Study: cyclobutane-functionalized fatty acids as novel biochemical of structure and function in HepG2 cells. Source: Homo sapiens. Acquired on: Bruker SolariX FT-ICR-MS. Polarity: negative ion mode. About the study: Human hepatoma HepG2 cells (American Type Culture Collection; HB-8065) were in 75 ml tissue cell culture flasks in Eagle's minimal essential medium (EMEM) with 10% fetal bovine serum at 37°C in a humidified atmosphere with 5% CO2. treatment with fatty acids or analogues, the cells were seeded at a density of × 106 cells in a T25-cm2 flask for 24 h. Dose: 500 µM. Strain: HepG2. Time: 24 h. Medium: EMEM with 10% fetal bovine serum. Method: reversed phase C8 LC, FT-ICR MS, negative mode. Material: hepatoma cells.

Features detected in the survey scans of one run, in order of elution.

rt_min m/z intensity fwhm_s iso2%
0.25 827.082 1.0e5 16 -
0.39 671.067 1.0e5 17 -
1.66 827.082 9.8e4 19 -
2.75 827.082 1.1e5 28 -
2.97 671.067 1.0e5 15 -
3.06 827.082 1.1e5 6 -
3.23 827.080 1.1e5 10 -
3.65 650.249 7.3e4 10 -
4.10 827.081 8.6e4 8 -
4.81 671.067 1.0e5 36 -
5.43 827.081 1.2e5 73 -
5.58 671.067 9.7e4 4 -
5.90 981.095 1.1e5 7 -
6.07 828.081 7.7e4 5 -
6.11 671.067 1.1e5 20 -
6.17 827.081 1.3e5 20 -
6.22 981.097 8.8e4 6 -
6.40 827.081 1.2e5 13 -
6.70 827.081 7.9e4 4 -
6.81 671.067 9.6e4 19 -
7.38 671.067 1.2e5 28 -
7.55 827.081 1.4e5 47 -
8.12 827.081 1.4e5 21 -
8.15 671.067 8.8e4 6 -
8.56 650.940 7.1e4 6 -
8.74 671.067 1.0e5 11 -
9.46 827.081 9.8e4 19 -
10.07 671.067 1.2e5 30 -
10.28 827.081 1.2e5 56 -
10.58 981.097 1.0e5 9 -
10.71 459.196 6.8e4 8 -
10.74 650.919 5.5e4 5 -
10.88 449.144 1.4e5 14 -
10.98 827.082 1.1e5 49 -
11.50 449.144 1.2e5 13 -
11.86 827.081 1.3e5 123 -
11.91 806.569 1.0e5 17 -
12.15 671.067 1.3e5 100 -
12.34 671.067 1.1e5 13 -
12.57 981.097 8.9e4 7 -
